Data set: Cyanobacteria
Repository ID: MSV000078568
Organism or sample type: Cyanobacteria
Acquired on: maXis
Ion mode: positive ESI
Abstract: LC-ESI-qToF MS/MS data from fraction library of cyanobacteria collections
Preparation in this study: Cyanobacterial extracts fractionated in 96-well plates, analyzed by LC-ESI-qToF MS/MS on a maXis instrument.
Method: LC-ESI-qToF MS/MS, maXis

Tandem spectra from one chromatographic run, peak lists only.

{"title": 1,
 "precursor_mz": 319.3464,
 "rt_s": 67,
 "mz": [162.972, 240.986, 180.985, 179.977, 242.983, 258.996, 241.992, 188.982, 179.068, 134.978, 166.968, 112.065, 161.943, 218.986],
 "I": [999, 623, 198, 122, 102, 81, 71, 70, 62, 57, 56, 55, 53, 53]}

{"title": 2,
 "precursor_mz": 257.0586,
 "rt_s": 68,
 "mz": [178.944, 134.955, 179.944, 198.956, 180.942, 150.948, 196.961, 222.988, 162.968, 235.041, 229.115, 187.050, 135.021, 135.923],
 "I": [999, 467, 129, 116, 101, 98, 96, 95, 92, 92, 81, 75, 73, 68]}

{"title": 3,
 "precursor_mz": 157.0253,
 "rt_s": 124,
 "mz": [107.000, 116.004, 97.993, 146.005, 137.000, 137.998, 125.009, 107.996, 147.005, 117.001, 98.992, 113.964, 116.972, 105.977],
 "I": [999, 895, 855, 401, 334, 182, 131, 119, 118, 98, 95, 88, 83, 68]}

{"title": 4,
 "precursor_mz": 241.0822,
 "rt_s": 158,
 "mz": [162.973, 180.984, 239.125, 164.109, 166.084, 236.812, 113.058, 201.066, 239.090, 178.960, 223.129, 151.117, 172.078, 109.101],
 "I": [999, 353, 162, 112, 107, 91, 83, 83, 82, 79, 77, 73, 73, 71]}

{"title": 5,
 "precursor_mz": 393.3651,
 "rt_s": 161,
 "mz": [209.115, 193.082, 195.099, 218.982, 391.184, 180.957, 263.103, 209.145, 181.120, 316.081, 343.056, 168.911, 268.035, 147.123],
 "I": [999, 329, 297, 261, 208, 200, 200, 197, 193, 193, 190, 186, 186, 179]}

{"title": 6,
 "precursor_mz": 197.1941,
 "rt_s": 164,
 "mz": [179.105, 133.100, 135.114, 105.067, 161.095, 122.059, 118.026, 177.038, 180.109, 184.062, 162.103, 143.084, 157.042, 75.046],
 "I": [999, 416, 262, 248, 205, 165, 106, 106, 97, 96, 93, 91, 91, 90]}

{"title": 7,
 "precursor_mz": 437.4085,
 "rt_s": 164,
 "mz": [217.051, 335.123, 295.065, 279.092, 164.056, 421.076, 236.087, 359.082, 420.145, 246.056, 190.046, 382.097, 299.921, 242.028],
 "I": [999, 766, 755, 621, 577, 566, 555, 555, 555, 544, 533, 533, 511, 500]}

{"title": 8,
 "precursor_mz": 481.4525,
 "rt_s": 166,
 "mz": [385.106, 403.098, 323.954, 268.002, 371.165, 280.054, 252.939, 239.126, 262.145, 321.056, 258.988, 274.036, 177.953, 338.160],
 "I": [999, 780, 743, 670, 670, 658, 646, 622, 622, 622, 609, 609, 597, 597]}

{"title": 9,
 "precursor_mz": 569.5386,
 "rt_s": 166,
 "mz": [566.285, 309.101, 194.910, 410.127, 456.051, 167.064, 263.115, 355.052, 413.091, 259.049, 431.680, 265.027, 271.165, 371.100],
 "I": [999, 881, 852, 808, 779, 705, 705, 705, 705, 690, 690, 676, 676, 676]}

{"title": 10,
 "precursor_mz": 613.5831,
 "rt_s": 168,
 "mz": [242.080, 397.195, 497.193, 514.218, 243.097, 406.075, 411.159, 363.170, 349.167, 275.113, 351.141, 274.112, 327.107, 387.997],
 "I": [999, 983, 983, 901, 884, 884, 884, 868, 852, 802, 786, 770, 770, 770]}

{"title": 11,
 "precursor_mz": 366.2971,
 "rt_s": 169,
 "mz": [364.134, 209.114, 347.189, 306.132, 304.112, 329.190, 364.186, 268.035, 347.129, 247.037, 157.017, 150.030, 232.102, 280.130],
 "I": [999, 856, 749, 642, 589, 571, 562, 553, 553, 544, 526, 500, 500, 500]}

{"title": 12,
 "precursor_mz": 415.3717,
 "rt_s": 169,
 "mz": [219.098, 220.102, 135.082, 237.107, 341.101, 359.146, 78.106, 413.266, 258.124, 382.217, 209.133, 123.123, 390.155, 335.146],
 "I": [999, 278, 103, 84, 82, 80, 68, 66, 63, 63, 62, 61, 61, 60]}

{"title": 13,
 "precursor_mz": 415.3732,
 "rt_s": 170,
 "mz": [219.097, 223.092, 237.110, 220.095, 181.128, 305.080, 176.057, 401.156, 197.116, 337.096, 352.121, 356.098, 113.056, 317.048],
 "I": [999, 150, 142, 134, 95, 83, 70, 68, 67, 67, 67, 66, 65, 65]}

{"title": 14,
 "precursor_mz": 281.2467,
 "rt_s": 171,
 "mz": [279.116, 131.084, 205.080, 202.084, 135.116, 149.053, 207.066, 247.132, 109.099, 121.098, 162.106, 214.014, 217.124, 266.143],
 "I": [999, 716, 595, 570, 520, 459, 444, 439, 424, 393, 393, 388, 388, 388]}

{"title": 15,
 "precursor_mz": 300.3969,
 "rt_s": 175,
 "mz": [109.101, 224.093, 221.110, 249.151, 225.154, 165.094, 191.069, 209.152, 271.131, 275.140, 129.034, 257.254, 273.104, 105.071],
 "I": [999, 707, 660, 603, 584, 565, 565, 556, 556, 556, 547, 547, 547, 537]}

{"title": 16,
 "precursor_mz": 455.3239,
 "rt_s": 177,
 "mz": [347.131, 222.011, 197.128, 340.171, 298.674, 265.185, 453.228, 173.131, 263.099, 267.121, 239.081, 295.166, 132.947, 452.169],
 "I": [999, 921, 810, 810, 799, 744, 733, 711, 711, 699, 688, 688, 655, 644]}

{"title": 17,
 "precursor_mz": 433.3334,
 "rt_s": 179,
 "mz": [383.121, 355.129, 309.086, 281.090, 415.150, 384.127, 431.141, 431.203, 310.090, 385.108, 311.088, 282.089, 253.094, 151.075],
 "I": [999, 825, 698, 565, 287, 269, 228, 228, 179, 172, 171, 162, 157, 152]}

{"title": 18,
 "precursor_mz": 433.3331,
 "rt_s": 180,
 "mz": [383.124, 281.090, 309.085, 356.131, 355.128, 282.094, 384.123, 337.076, 253.100, 415.148, 431.242, 373.140, 431.163, 271.103],
 "I": [999, 537, 495, 443, 403, 233, 222, 201, 183, 183, 183, 159, 157, 143]}

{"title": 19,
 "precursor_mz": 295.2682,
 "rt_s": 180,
 "mz": [219.100, 293.171, 293.245, 279.108, 229.113, 270.254, 157.097, 255.061, 277.091, 120.097, 212.099, 124.121, 293.058, 202.088],
 "I": [999, 399, 370, 333, 318, 285, 270, 240, 240, 226, 226, 218, 218, 211]}

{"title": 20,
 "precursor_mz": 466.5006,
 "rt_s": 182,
 "mz": [412.283, 430.295, 413.283, 448.300, 209.131, 337.253, 431.299, 319.240, 167.064, 107.086, 158.081, 227.178, 199.148, 257.144],
 "I": [999, 413, 244, 202, 196, 185, 128, 103, 91, 85, 81, 79, 76, 75]}

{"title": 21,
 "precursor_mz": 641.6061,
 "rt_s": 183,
 "mz": [597.360, 579.351, 580.355, 639.337, 577.335, 361.164, 628.297, 413.222, 395.198, 329.170, 345.160, 342.154, 344.140, 505.172],
 "I": [999, 909, 692, 554, 471, 467, 434, 380, 369, 344, 304, 297, 286, 282]}

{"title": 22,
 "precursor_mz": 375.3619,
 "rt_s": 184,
 "mz": [373.197, 314.135, 260.031, 200.058, 121.061, 166.047, 229.120, 316.150, 183.116, 207.097, 345.208, 355.219, 356.221, 296.186],
 "I": [999, 854, 574, 559, 476, 476, 471, 466, 430, 414, 399, 399, 373, 368]}

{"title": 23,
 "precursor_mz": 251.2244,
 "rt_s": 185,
 "mz": [249.144, 233.130, 105.067, 179.116, 170.110, 215.051, 123.079, 189.060, 203.142, 161.095, 195.118, 83.895, 134.976, 244.137],
 "I": [999, 513, 295, 287, 264, 249, 233, 233, 233, 226, 226, 222, 222, 222]}

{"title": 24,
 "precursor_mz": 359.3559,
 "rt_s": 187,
 "mz": [283.076, 145.098, 357.200, 177.086, 283.148, 281.137, 281.173, 187.109, 289.140, 284.076, 207.097, 339.213, 257.150, 339.116],
 "I": [999, 342, 335, 325, 274, 261, 247, 241, 237, 234, 230, 224, 220, 213]}

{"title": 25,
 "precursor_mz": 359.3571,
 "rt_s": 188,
 "mz": [283.074, 151.075, 207.099, 342.209, 284.079, 281.081, 157.103, 145.101, 285.081, 302.189, 189.033, 121.110, 131.086, 142.076],
 "I": [999, 264, 256, 256, 235, 200, 190, 182, 176, 174, 166, 158, 152, 150]}

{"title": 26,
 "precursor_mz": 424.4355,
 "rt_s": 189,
 "mz": [297.164, 137.093, 235.135, 422.214, 203.104, 279.153, 346.144, 109.062, 210.108, 177.085, 407.254, 149.056, 131.082, 211.075],
 "I": [999, 620, 614, 552, 546, 540, 533, 478, 471, 465, 459, 447, 434, 422]}

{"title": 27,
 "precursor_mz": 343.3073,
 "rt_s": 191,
 "mz": [173.082, 217.108, 155.072, 111.044, 157.100, 183.098, 264.124, 311.143, 327.201, 216.077, 231.058, 244.093, 269.102, 267.137],
 "I": [999, 791, 765, 448, 442, 432, 416, 380, 369, 328, 328, 323, 323, 302]}

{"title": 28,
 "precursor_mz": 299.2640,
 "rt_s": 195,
 "mz": [171.115, 297.164, 257.153, 105.068, 224.130, 251.194, 147.075, 271.236, 203.139, 155.108, 169.101, 133.103, 242.176, 157.106],
 "I": [999, 999, 944, 900, 888, 866, 844, 755, 722, 688, 688, 678, 678, 655]}

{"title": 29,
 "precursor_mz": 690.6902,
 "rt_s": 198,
 "mz": [375.213, 338.192, 376.217, 339.193, 315.189, 256.190, 343.184, 278.171, 316.203, 357.201, 215.102, 301.173, 276.165, 377.219],
 "I": [999, 981, 252, 182, 139, 124, 108, 86, 64, 63, 62, 58, 58, 55]}

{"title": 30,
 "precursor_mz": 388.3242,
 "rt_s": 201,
 "mz": [313.175, 328.151, 306.167, 371.186, 311.161, 243.097, 171.049, 264.158, 245.113, 285.154, 124.075, 155.069, 276.127, 334.211],
 "I": [999, 949, 405, 386, 346, 341, 316, 307, 292, 292, 282, 282, 277, 277]}

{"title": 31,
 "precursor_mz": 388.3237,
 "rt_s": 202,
 "mz": [308.188, 328.153, 313.143, 371.176, 311.159, 352.166, 308.969, 313.176, 184.074, 287.138, 210.149, 247.093, 151.074, 159.080],
 "I": [999, 966, 855, 821, 744, 722, 688, 688, 633, 633, 622, 610, 599, 599]}

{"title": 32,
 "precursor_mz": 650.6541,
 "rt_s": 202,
 "mz": [338.192, 255.081, 339.194, 278.170, 256.188, 368.165, 382.179, 495.263],
 "I": [999, 196, 164, 149, 123, 67, 46, 44]}

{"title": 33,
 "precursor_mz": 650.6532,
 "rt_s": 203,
 "mz": [338.192, 255.082, 339.196, 382.183, 368.165, 278.172],
 "I": [999, 158, 133, 61, 46, 42]}

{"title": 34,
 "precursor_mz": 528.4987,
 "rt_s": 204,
 "mz": [336.168, 384.275, 293.108, 229.102, 497.348, 124.076, 160.090, 181.092, 365.212, 512.226, 313.077, 331.203, 435.203, 133.084],
 "I": [999, 938, 853, 829, 755, 731, 719, 695, 695, 695, 682, 670, 670, 658]}

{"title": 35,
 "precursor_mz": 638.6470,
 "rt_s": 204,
 "mz": [636.384, 420.234, 255.082, 479.268, 338.192, 257.096, 239.089, 547.327, 636.331, 352.171, 533.321, 366.187, 368.168, 224.165],
 "I": [999, 984, 809, 713, 680, 667, 597, 388, 353, 287, 287, 283, 266, 262]}

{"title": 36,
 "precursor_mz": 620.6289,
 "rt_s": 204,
 "mz": [239.086, 525.351, 366.192, 240.092, 338.193, 270.202, 252.193, 352.171, 526.358, 367.189, 224.165, 355.261, 379.184, 493.329],
 "I": [999, 385, 281, 191, 159, 150, 145, 144, 134, 128, 118, 114, 111, 109]}

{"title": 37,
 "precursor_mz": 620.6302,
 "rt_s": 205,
 "mz": [239.087, 525.351, 352.171, 338.188, 305.172, 526.355, 252.193, 366.189, 367.193, 479.269, 480.276, 240.089, 493.328, 356.259],
 "I": [999, 914, 513, 275, 217, 215, 207, 156, 156, 143, 143, 139, 128, 125]}

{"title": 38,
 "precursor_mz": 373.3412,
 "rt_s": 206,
 "mz": [191.066, 327.156, 371.178, 285.144, 211.143, 315.185, 301.138, 149.058, 286.151, 173.101, 357.200, 257.112, 155.109, 173.077],
 "I": [999, 905, 724, 643, 549, 512, 493, 474, 456, 400, 400, 393, 356, 356]}

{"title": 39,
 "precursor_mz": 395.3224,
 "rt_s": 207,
 "mz": [393.224, 305.111, 393.146, 375.150, 329.183, 151.037, 196.135, 377.162, 280.062, 162.060, 226.062, 279.141, 378.253, 174.809],
 "I": [999, 756, 672, 596, 554, 546, 512, 487, 479, 470, 462, 462, 454, 445]}

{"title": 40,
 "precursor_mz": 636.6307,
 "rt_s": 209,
 "mz": [255.083, 257.099, 239.088, 210.144, 329.171, 224.161, 142.122, 382.180, 368.164, 479.273, 352.170, 350.150, 353.178, 616.195],
 "I": [999, 574, 415, 408, 388, 369, 327, 315, 298, 264, 230, 193, 191, 186]}

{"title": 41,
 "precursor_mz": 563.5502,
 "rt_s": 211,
 "mz": [436.226, 243.124, 437.233, 406.220, 292.196, 430.956, 457.249, 486.482, 278.091, 331.188, 189.080, 484.190, 188.118, 174.063],
 "I": [999, 258, 247, 180, 164, 130, 126, 126, 123, 121, 119, 119, 117, 115]}

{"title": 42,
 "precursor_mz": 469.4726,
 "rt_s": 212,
 "mz": [397.305, 252.194, 398.304, 322.190, 451.276, 133.105, 422.124, 253.196, 300.816, 173.070, 418.860, 185.146, 235.038, 387.212],
 "I": [999, 622, 334, 242, 233, 206, 203, 196, 193, 187, 187, 180, 180, 177]}

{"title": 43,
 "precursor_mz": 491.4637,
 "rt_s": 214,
 "mz": [292.187, 419.284, 420.285, 293.189, 489.273, 268.138, 391.138, 364.172, 385.750, 435.255, 421.259, 228.081, 229.067, 197.093],
 "I": [999, 804, 409, 277, 221, 164, 154, 145, 138, 134, 130, 128, 128, 125]}

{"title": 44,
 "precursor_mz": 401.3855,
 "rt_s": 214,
 "mz": [399.176, 399.252, 385.275, 217.124, 359.153, 399.211, 219.175, 269.152, 386.277, 111.081, 249.149, 340.652, 357.108, 191.133],
 "I": [999, 797, 777, 757, 726, 726, 707, 676, 656, 605, 575, 525, 525, 515]}

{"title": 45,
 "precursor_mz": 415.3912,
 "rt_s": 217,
 "mz": [255.155, 162.096, 256.162, 299.156, 339.184, 287.154, 197.110, 413.183, 262.067, 387.194, 255.196, 396.113, 213.044, 392.190],
 "I": [999, 969, 909, 869, 799, 789, 759, 699, 640, 640, 570, 570, 549, 549]}

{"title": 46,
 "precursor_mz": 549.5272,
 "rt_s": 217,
 "mz": [279.155, 406.252, 547.294, 292.186, 420.290, 491.276, 547.333, 407.262, 422.212, 276.108, 295.146, 261.163, 377.165, 131.085],
 "I": [999, 859, 766, 390, 305, 275, 258, 245, 241, 233, 233, 229, 220, 216]}

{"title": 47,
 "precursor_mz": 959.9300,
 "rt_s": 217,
 "mz": [491.271, 419.287, 492.277, 563.328, 292.185, 564.332, 420.291, 364.167, 133.987, 421.263, 564.204, 243.062, 436.215, 487.251],
 "I": [999, 446, 229, 123, 79, 71, 62, 58, 51, 49, 46, 45, 45, 44]}

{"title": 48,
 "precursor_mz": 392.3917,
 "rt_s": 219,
 "mz": [265.139, 266.146, 235.091, 231.097, 373.204, 313.165, 355.181, 151.036, 353.131, 266.753, 384.763, 305.119, 134.068, 246.112],
 "I": [999, 492, 461, 435, 404, 378, 363, 342, 321, 305, 295, 280, 269, 269]}

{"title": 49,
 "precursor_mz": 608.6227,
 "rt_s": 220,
 "mz": [340.173, 326.158, 227.088, 606.373, 287.233, 326.191, 100.111, 142.121, 312.181, 273.217, 185.081, 225.071, 354.184, 341.172],
 "I": [999, 610, 497, 465, 442, 314, 308, 302, 289, 216, 212, 204, 181, 175]}

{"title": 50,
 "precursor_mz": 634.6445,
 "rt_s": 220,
 "mz": [255.082, 239.087, 224.163, 366.183, 253.070, 368.169, 329.211, 257.099, 210.145, 382.183, 232.124, 179.805, 240.092, 352.170],
 "I": [999, 941, 591, 582, 385, 324, 287, 284, 281, 278, 235, 232, 223, 220]}

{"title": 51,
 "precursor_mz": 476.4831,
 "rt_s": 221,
 "mz": [292.184, 279.128, 308.212, 385.305, 262.074, 255.003, 275.124, 181.122, 271.184, 330.067, 149.054, 121.102, 357.083, 401.182],
 "I": [999, 181, 162, 154, 151, 149, 149, 146, 143, 138, 135, 133, 133, 133]}

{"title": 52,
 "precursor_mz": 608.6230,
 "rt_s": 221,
 "mz": [340.174, 326.158, 273.215, 287.229, 142.120, 227.087, 606.368, 312.182, 225.071, 210.145, 239.088, 326.194, 354.185, 288.235],
 "I": [999, 632, 289, 280, 253, 250, 226, 151, 113, 112, 112, 112, 107, 103]}

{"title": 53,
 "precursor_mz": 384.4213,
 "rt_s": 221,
 "mz": [146.115, 100.111, 366.258, 155.092, 247.052, 95.058, 171.011, 296.152, 107.046, 163.078, 261.066, 277.186, 299.235, 278.145],
 "I": [999, 887, 812, 799, 799, 774, 749, 737, 712, 712, 699, 699, 699, 674]}

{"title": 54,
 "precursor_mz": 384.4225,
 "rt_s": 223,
 "mz": [146.118, 100.113, 105.066, 147.117, 366.258, 136.075, 328.150, 174.058, 297.135, 109.098, 131.083, 154.080, 185.115, 305.198],
 "I": [999, 971, 886, 801, 688, 575, 537, 528, 528, 500, 500, 490, 490, 481]}

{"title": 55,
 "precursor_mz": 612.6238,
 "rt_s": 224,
 "mz": [326.158, 340.174, 342.190, 142.121, 328.175, 287.232, 273.217, 312.178, 341.175, 326.191, 327.162, 329.181, 343.195, 288.236],
 "I": [999, 962, 858, 769, 730, 663, 430, 307, 228, 214, 168, 165, 153, 147]}

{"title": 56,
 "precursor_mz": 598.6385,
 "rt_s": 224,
 "mz": [312.179, 326.195, 327.195, 142.120, 171.097, 100.111, 210.147, 224.162, 199.095, 313.184, 326.157, 439.277, 225.163, 311.186],
 "I": [999, 741, 210, 140, 133, 123, 110, 92, 88, 85, 79, 66, 50, 50]}

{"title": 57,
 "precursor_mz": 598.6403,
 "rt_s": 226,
 "mz": [312.180, 326.195, 199.095, 224.162, 210.146, 171.101, 327.200, 313.183, 100.109, 287.232, 142.121, 314.180, 359.219, 263.161],
 "I": [999, 842, 173, 168, 166, 152, 141, 139, 124, 90, 87, 75, 67, 55]}

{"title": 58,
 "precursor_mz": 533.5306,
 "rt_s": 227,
 "mz": [406.217, 407.223, 531.346, 297.135, 531.311, 530.305, 479.258, 257.109, 302.107, 130.070, 308.126, 165.064, 254.842, 458.230],
 "I": [999, 447, 177, 140, 138, 134, 132, 112, 110, 108, 108, 103, 103, 103]}

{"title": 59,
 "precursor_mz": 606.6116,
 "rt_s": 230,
 "mz": [225.071, 352.175, 196.133, 338.157, 465.254, 239.086, 339.151, 281.171, 221.075, 366.221, 227.077, 210.150, 363.179, 167.041],
 "I": [999, 690, 656, 553, 381, 362, 339, 332, 320, 309, 278, 274, 274, 259]}

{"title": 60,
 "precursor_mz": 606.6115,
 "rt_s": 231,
 "mz": [225.073, 210.149, 224.165, 211.149, 604.292, 232.131, 324.178, 466.263, 369.145, 338.149, 156.159, 213.124, 330.293, 110.888],
 "I": [999, 775, 489, 359, 338, 294, 294, 290, 277, 228, 224, 220, 216, 204]}

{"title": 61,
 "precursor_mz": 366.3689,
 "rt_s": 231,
 "mz": [306.202, 289.172, 284.215, 291.233, 273.189, 290.174, 159.084, 187.135, 153.024, 213.125, 282.165, 364.845, 140.103, 146.020],
 "I": [999, 972, 738, 603, 567, 495, 477, 468, 450, 450, 450, 450, 441, 441]}

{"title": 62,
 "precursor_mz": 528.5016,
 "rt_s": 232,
 "mz": [468.272, 491.309, 469.276, 185.155, 470.287, 526.280, 509.318, 404.203, 511.345, 405.206, 492.314, 406.218, 512.330, 526.347],
 "I": [999, 904, 871, 767, 754, 680, 646, 543, 502, 473, 448, 402, 298, 298]}

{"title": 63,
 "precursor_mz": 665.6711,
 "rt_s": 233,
 "mz": [507.274, 406.280, 411.177, 366.230, 488.184, 106.981, 255.138, 409.146, 650.568, 211.064, 301.133, 359.170, 382.191, 203.039],
 "I": [999, 764, 715, 627, 588, 539, 539, 509, 509, 500, 500, 500, 500, 490]}

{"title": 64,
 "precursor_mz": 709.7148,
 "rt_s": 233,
 "mz": [366.223, 306.212, 680.773, 385.107, 628.274, 317.226, 531.165, 355.117, 415.802, 329.122, 489.214, 707.731, 625.912, 372.160],
 "I": [999, 283, 283, 278, 273, 258, 258, 253, 253, 249, 249, 249, 244, 239]}

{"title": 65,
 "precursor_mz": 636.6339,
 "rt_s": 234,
 "mz": [634.400, 255.083, 239.087, 368.168, 224.162, 366.189, 257.099, 367.192, 479.275, 370.186, 382.181, 352.173, 142.120, 495.268],
 "I": [999, 929, 885, 435, 360, 324, 306, 265, 262, 208, 206, 198, 176, 170]}

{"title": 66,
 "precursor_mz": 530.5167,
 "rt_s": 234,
 "mz": [528.289, 470.282, 404.200, 185.152, 375.197, 511.341, 318.204, 406.230, 374.121, 468.266, 405.209, 528.362, 407.218, 279.170],
 "I": [999, 539, 356, 351, 221, 146, 144, 138, 130, 125, 123, 107, 106, 103]}

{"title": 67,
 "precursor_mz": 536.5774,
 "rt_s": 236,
 "mz": [533.327, 534.331, 155.066, 154.081, 250.143, 264.153, 168.100, 383.112, 268.152, 326.675, 282.160, 196.095, 142.117, 309.085],
 "I": [999, 545, 310, 241, 226, 153, 131, 127, 113, 109, 93, 86, 81, 69]}

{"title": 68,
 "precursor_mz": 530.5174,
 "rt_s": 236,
 "mz": [528.293, 470.285, 375.193, 468.261, 472.287, 471.291, 388.264, 185.152, 229.078, 479.658, 407.223, 406.214, 405.127, 315.100],
 "I": [999, 889, 350, 254, 251, 240, 236, 232, 232, 221, 217, 210, 206, 199]}

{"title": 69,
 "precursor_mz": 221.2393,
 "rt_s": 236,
 "mz": [161.129, 151.075, 133.102, 141.000, 149.025, 159.115, 105.064, 193.054, 145.096, 134.953, 107.080, 145.976, 137.131, 142.989],
 "I": [999, 887, 502, 492, 346, 346, 336, 268, 263, 258, 244, 244, 229, 229]}

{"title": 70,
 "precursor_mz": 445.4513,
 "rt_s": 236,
 "mz": [442.275, 146.118, 231.827, 361.202, 348.099, 155.111, 227.107, 436.129, 257.103, 367.172, 314.111, 367.237, 243.138, 278.137],
 "I": [999, 727, 621, 572, 562, 543, 533, 533, 504, 495, 485, 485, 465, 465]}

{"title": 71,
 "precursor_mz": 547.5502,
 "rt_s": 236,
 "mz": [420.233, 421.238, 292.187, 402.189, 500.188, 199.075, 422.249, 446.239, 545.306, 206.116, 331.988, 398.133, 419.283, 460.150],
 "I": [999, 450, 354, 329, 303, 251, 238, 238, 234, 229, 229, 208, 208, 208]}

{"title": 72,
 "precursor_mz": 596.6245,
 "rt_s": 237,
 "mz": [326.194, 312.179, 327.197, 171.099, 313.183, 210.148, 142.123, 199.095, 224.163, 284.192, 310.160, 325.175, 211.150, 185.153],
 "I": [999, 908, 248, 237, 177, 147, 145, 126, 125, 80, 76, 67, 51, 50]}

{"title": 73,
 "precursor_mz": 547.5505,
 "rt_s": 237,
 "mz": [420.235, 421.237, 295.199, 545.271, 212.058, 292.186, 377.105, 377.221, 486.182, 297.158, 109.060, 361.229, 521.597, 145.098],
 "I": [999, 260, 162, 162, 144, 144, 135, 131, 122, 120, 111, 111, 111, 109]}

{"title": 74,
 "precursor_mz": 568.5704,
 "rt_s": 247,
 "mz": [391.206, 409.220, 210.148, 423.229, 441.247, 410.229, 367.198, 497.234, 424.231, 449.283, 180.976, 321.022, 390.833, 337.105],
 "I": [999, 830, 728, 686, 660, 542, 432, 423, 406, 406, 381, 381, 381, 373]}

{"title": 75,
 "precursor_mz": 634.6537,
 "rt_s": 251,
 "mz": [239.088, 366.189, 224.163, 352.172, 479.273, 370.182, 257.101, 355.187, 367.190, 232.124, 356.246, 355.253, 495.287, 377.233],
 "I": [999, 426, 262, 227, 188, 173, 160, 134, 105, 92, 91, 90, 90, 84]}

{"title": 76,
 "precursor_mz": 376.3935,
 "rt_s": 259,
 "mz": [249.144, 207.100, 183.113, 235.110, 296.190, 317.207, 221.125, 207.061, 318.687, 190.093, 323.099, 367.655, 147.125, 192.062],
 "I": [999, 698, 483, 483, 465, 465, 457, 439, 439, 431, 431, 422, 414, 414]}

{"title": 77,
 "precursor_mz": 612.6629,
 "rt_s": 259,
 "mz": [326.194, 312.179, 171.101, 313.182, 327.197, 224.163, 340.172, 156.137, 210.148, 328.173, 439.288, 298.197, 199.096, 338.194],
 "I": [999, 544, 229, 193, 183, 175, 167, 164, 161, 129, 111, 100, 96, 91]}

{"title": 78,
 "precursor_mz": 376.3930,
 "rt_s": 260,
 "mz": [374.230, 249.142, 250.147, 296.194, 335.185, 337.174, 291.141, 189.167, 265.076, 339.195, 147.118, 214.017, 115.130, 335.087],
 "I": [999, 877, 646, 575, 575, 565, 545, 535, 535, 535, 525, 504, 494, 494]}

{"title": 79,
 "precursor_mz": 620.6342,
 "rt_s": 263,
 "mz": [618.371, 239.088, 352.171, 240.090, 378.186, 232.128, 237.074, 366.186, 210.145, 377.240, 224.165, 479.274, 383.168, 353.177],
 "I": [999, 527, 258, 134, 105, 95, 90, 84, 84, 80, 79, 65, 57, 43]}

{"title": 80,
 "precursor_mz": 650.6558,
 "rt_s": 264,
 "mz": [382.179, 255.083, 224.162, 384.194, 257.099, 383.185, 606.374, 648.388, 366.185, 368.162, 239.087, 495.267, 634.403, 370.170],
 "I": [999, 822, 553, 325, 314, 300, 279, 230, 228, 207, 200, 190, 190, 149]}

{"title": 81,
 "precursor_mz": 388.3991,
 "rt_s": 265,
 "mz": [309.173, 327.182, 386.211, 291.168, 292.166, 114.052, 207.096, 293.207, 261.143, 260.997, 251.004, 163.148, 293.141, 310.179],
 "I": [999, 816, 695, 682, 668, 553, 553, 493, 412, 398, 385, 378, 358, 351]}

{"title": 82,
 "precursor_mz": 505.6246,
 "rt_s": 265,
 "mz": [470.128, 105.067, 121.145, 297.219, 304.196, 503.224, 159.079, 487.407, 319.174, 119.086, 296.218, 487.103, 132.084, 343.141],
 "I": [999, 985, 733, 733, 733, 733, 719, 693, 680, 666, 666, 666, 653, 653]}

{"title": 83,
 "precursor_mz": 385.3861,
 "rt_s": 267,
 "mz": [309.172, 383.215, 261.141, 291.160, 307.188, 327.220, 310.178, 221.884, 292.169, 350.393, 288.330, 315.183, 227.182, 294.147],
 "I": [999, 919, 605, 474, 440, 388, 383, 343, 337, 337, 325, 325, 314, 303]}

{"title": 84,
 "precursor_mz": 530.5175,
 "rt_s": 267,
 "mz": [242.174, 470.284, 243.173, 214.179, 100.113, 471.291, 452.286, 482.264, 452.025, 62.019, 406.218, 455.314, 229.160, 102.123],
 "I": [999, 384, 277, 206, 186, 173, 145, 124, 114, 109, 105, 101, 99, 97]}

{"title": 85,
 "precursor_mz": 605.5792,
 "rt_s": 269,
 "mz": [365.155, 224.164, 210.147, 225.165, 366.160, 211.153, 226.167, 492.255, 377.240, 152.068, 478.238, 251.084, 250.138, 603.383],
 "I": [999, 472, 437, 377, 226, 175, 134, 102, 93, 85, 78, 76, 70, 70]}

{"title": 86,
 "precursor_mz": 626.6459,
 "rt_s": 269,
 "mz": [326.158, 623.349, 624.355, 340.173, 383.165, 365.153, 224.162, 156.136, 327.162, 301.247, 213.074, 366.155, 384.166, 210.148],
 "I": [999, 958, 859, 633, 512, 316, 240, 201, 200, 185, 177, 164, 149, 134]}

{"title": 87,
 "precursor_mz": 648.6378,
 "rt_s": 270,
 "mz": [253.066, 366.157, 210.147, 382.186, 255.082, 224.162, 239.087, 364.159, 257.099, 355.255, 262.076, 271.078, 142.080, 185.079],
 "I": [999, 380, 370, 218, 215, 207, 176, 176, 173, 165, 147, 144, 139, 139]}

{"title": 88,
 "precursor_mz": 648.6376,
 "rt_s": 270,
 "mz": [253.064, 210.148, 366.151, 224.162, 352.165, 255.082, 380.167, 239.083, 355.252, 645.330, 343.234, 634.194, 254.068, 154.124],
 "I": [999, 988, 921, 476, 390, 355, 320, 285, 265, 246, 242, 238, 234, 230]}

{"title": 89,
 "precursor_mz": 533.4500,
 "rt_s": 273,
 "mz": [472.300, 219.097, 530.246, 516.240, 530.305, 288.084, 531.310, 406.227, 451.759, 196.046, 431.258, 243.175, 456.704, 361.208],
 "I": [999, 881, 744, 724, 686, 656, 637, 627, 578, 568, 558, 549, 549, 519]}

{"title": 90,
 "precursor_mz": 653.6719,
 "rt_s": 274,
 "mz": [239.087, 257.098, 479.270, 366.187, 650.394, 651.388, 382.175, 352.171, 564.618, 224.166, 417.147, 480.279, 384.198, 277.975],
 "I": [999, 806, 549, 545, 523, 356, 352, 347, 244, 240, 236, 236, 232, 227]}

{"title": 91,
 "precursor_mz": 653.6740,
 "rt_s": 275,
 "mz": [239.085, 257.099, 650.398, 366.190, 479.268, 224.163, 384.196, 352.169, 258.100, 385.191, 651.414, 650.258, 255.087, 309.176],
 "I": [999, 842, 796, 769, 695, 608, 580, 488, 474, 437, 391, 373, 364, 336]}
